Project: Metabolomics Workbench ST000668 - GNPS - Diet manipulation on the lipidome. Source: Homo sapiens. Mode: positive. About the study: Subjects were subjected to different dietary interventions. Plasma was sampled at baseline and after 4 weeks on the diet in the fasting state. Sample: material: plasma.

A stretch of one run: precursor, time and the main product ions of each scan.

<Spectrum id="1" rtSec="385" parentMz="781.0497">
<mz_values>758.5656 766.5681 761.5756 184.0725 722.4775 597.4824 598.4847 721.4734 763.5851 502.3284 759.5728 575.5016 478.3251 625.5107</mz_values>
<intensity_values>100 36 26 24 11 9 9 9 8 7 6 6 5 5</intensity_values>
</Spectrum>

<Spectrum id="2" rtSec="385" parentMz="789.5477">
<mz_values>781.5507 780.5492 758.5691 766.5692 722.4766 184.0722 597.4829 761.5758 598.4833 721.4761 782.5643 784.5791 575.5001 759.5689</mz_values>
<intensity_values>100 42 36 14 13 13 10 10 10 8 8 5 5 4</intensity_values>
</Spectrum>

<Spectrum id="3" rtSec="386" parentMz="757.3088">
<mz_values>184.0723 124.9987 185.0756</mz_values>
<intensity_values>100 3 3</intensity_values>
</Spectrum>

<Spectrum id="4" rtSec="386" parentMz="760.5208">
<mz_values>184.0726 185.0755 186.0773 758.1379 758.5660 756.5515 124.9998 757.5552 86.0973</mz_values>
<intensity_values>100 43 23 11 7 5 4 4 2</intensity_values>
</Spectrum>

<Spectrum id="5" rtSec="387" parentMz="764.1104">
<mz_values>762.5788 760.5729 623.5009 184.0724 579.5342 186.0773 185.0760 761.5744</mz_values>
<intensity_values>100 11 11 10 7 5 5 4</intensity_values>
</Spectrum>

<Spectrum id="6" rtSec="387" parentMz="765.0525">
<mz_values>762.5782 623.5006 579.5309 760.5714 624.5024 184.0724 580.5406 761.5723</mz_values>
<intensity_values>100 35 24 14 8 6 4 3</intensity_values>
</Spectrum>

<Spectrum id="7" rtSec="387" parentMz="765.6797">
<mz_values>762.5795 624.5026 623.5014 580.5330 579.5331 760.5718 184.0715 763.5744 761.5770</mz_values>
<intensity_values>100 45 37 32 32 15 8 3 3</intensity_values>
</Spectrum>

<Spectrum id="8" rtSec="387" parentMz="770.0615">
<mz_values>765.5309 762.5811 624.5042 580.5341 758.5664 184.0723 759.5696 764.5314 623.5009 579.5327 760.5706 597.4830 721.4764 581.5383</mz_values>
<intensity_values>100 100 75 70 60 53 50 36 34 34 18 8 8 7</intensity_values>
</Spectrum>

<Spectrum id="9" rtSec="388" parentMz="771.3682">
<mz_values>758.5659 184.0726 759.5712 762.5790 765.5356 580.5356 624.5033 764.5348 760.5756 623.5004 579.5308 721.4736 597.4857 598.4869</mz_values>
<intensity_values>100 96 91 72 70 53 45 29 26 24 24 15 11 10</intensity_values>
</Spectrum>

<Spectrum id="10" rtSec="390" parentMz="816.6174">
<mz_values>808.5836 758.5684 184.0734</mz_values>
<intensity_values>100 67 62</intensity_values>
</Spectrum>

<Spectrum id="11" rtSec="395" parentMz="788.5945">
<mz_values>788.5946 782.5668 184.0728 186.0772 185.0757 784.5822</mz_values>
<intensity_values>100 82 34 5 5 2</intensity_values>
</Spectrum>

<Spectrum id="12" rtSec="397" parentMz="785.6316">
<mz_values>184.0730 185.0757 783.0704 783.5673 124.9998 184.9604</mz_values>
<intensity_values>100 28 13 5 4 4</intensity_values>
</Spectrum>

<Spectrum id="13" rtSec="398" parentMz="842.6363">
<mz_values>784.5816 790.5723 842.6303 184.0728 785.5868</mz_values>
<intensity_values>100 89 28 25 5</intensity_values>
</Spectrum>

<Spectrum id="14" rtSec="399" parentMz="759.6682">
<mz_values>184.0728 185.0757 757.1388 748.5254 124.9998 184.9604 385.2738</mz_values>
<intensity_values>100 34 13 8 4 4 3</intensity_values>
</Spectrum>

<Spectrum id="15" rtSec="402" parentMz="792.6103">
<mz_values>184.0731 784.5819 758.5656 651.5316 790.0460 759.5709</mz_values>
<intensity_values>100 41 4 3 3 2</intensity_values>
</Spectrum>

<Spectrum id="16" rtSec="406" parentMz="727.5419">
<mz_values>727.5316 586.5251 363.2799 362.2882 365.2628 364.2879 366.2666 337.2760 362.2677 391.2768 585.5154 361.2806 367.2696 134.1011</mz_values>
<intensity_values>100 29 12 9 8 6 5 5 4 4 4 3 3 3</intensity_values>
</Spectrum>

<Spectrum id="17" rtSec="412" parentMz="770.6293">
<mz_values>184.0730 768.5870 185.0755 186.0769 760.5809 761.5828 762.5864</mz_values>
<intensity_values>100 99 12 4 4 3 2</intensity_values>
</Spectrum>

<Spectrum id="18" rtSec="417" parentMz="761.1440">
<mz_values>184.0724 185.0753 759.1456 758.5653 124.9994</mz_values>
<intensity_values>100 18 6 5 4</intensity_values>
</Spectrum>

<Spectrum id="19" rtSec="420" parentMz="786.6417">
<mz_values>184.0725 784.0795 184.9596 124.9996 185.0656 524.3675 185.1666 184.8632 184.8498 86.0975 603.5294 186.8043</mz_values>
<intensity_values>100 21 7 7 6 5 4 4 3 3 3 2</intensity_values>
</Spectrum>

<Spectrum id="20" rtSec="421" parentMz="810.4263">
<mz_values>184.0721 808.0012 184.9586 524.3677 185.0658 124.9996 185.1663 184.8617 526.3260 184.8501 86.0974 506.3562 808.5737 186.0131</mz_values>
<intensity_values>100 26 8 8 7 7 6 4 3 3 3 2 2 2</intensity_values>
</Spectrum>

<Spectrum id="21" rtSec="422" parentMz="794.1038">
<mz_values>770.6021 184.0729 790.6089 791.6146 760.5842 629.5394 653.5458 186.0772 185.0761</mz_values>
<intensity_values>100 97 45 13 12 12 6 3 3</intensity_values>
</Spectrum>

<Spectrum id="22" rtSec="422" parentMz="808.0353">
<mz_values>794.6046 184.0731 787.6021 770.6008 786.5973 788.6072 790.6109 749.5074 760.5825 625.5148 653.5454</mz_values>
<intensity_values>100 34 16 14 13 7 6 5 5 4 2</intensity_values>
</Spectrum>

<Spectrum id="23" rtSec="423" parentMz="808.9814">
<mz_values>184.0729 794.5997 749.5063 625.5162 787.6008 786.5980 788.6023 603.5327 770.6028 750.5096 626.5222 146.9816 789.6108 790.6131</mz_values>
<intensity_values>100 71 49 40 40 31 23 11 9 8 6 6 6 6</intensity_values>
</Spectrum>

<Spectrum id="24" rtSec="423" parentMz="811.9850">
<mz_values>184.0733 185.0761 808.5815 809.0050 125.0001 809.6414</mz_values>
<intensity_values>100 27 8 7 4 3</intensity_values>
</Spectrum>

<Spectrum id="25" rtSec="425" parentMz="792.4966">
<mz_values>790.6117 184.0726 651.5321 784.5839 789.6066 186.0778 185.0761</mz_values>
<intensity_values>100 18 16 7 5 3 3</intensity_values>
</Spectrum>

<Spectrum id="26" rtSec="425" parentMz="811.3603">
<mz_values>184.0730 185.0758 809.0046 792.5847 125.0000 790.6096</mz_values>
<intensity_values>100 25 11 5 3 3</intensity_values>
</Spectrum>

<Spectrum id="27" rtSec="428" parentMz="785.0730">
<mz_values>768.5755 184.0728 627.5327 185.0763 341.3047 782.5619 760.5805 783.5671</mz_values>
<intensity_values>100 87 68 6 5 2 2 2</intensity_values>
</Spectrum>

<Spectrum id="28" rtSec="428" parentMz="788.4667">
<mz_values>184.0731 185.0759 186.0775 786.0777 785.5850 124.9995 784.5802</mz_values>
<intensity_values>100 37 15 9 3 3 2</intensity_values>
</Spectrum>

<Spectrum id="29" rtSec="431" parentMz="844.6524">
<mz_values>786.6017 771.6282 844.6465 184.0733</mz_values>
<intensity_values>100 29 25 16</intensity_values>
</Spectrum>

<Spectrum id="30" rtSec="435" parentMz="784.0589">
<mz_values>752.5553 184.0727 361.2725 611.5364 720.5848 392.2916 389.3044 185.0756 364.2603</mz_values>
<intensity_values>100 67 17 15 11 10 7 3 2</intensity_values>
</Spectrum>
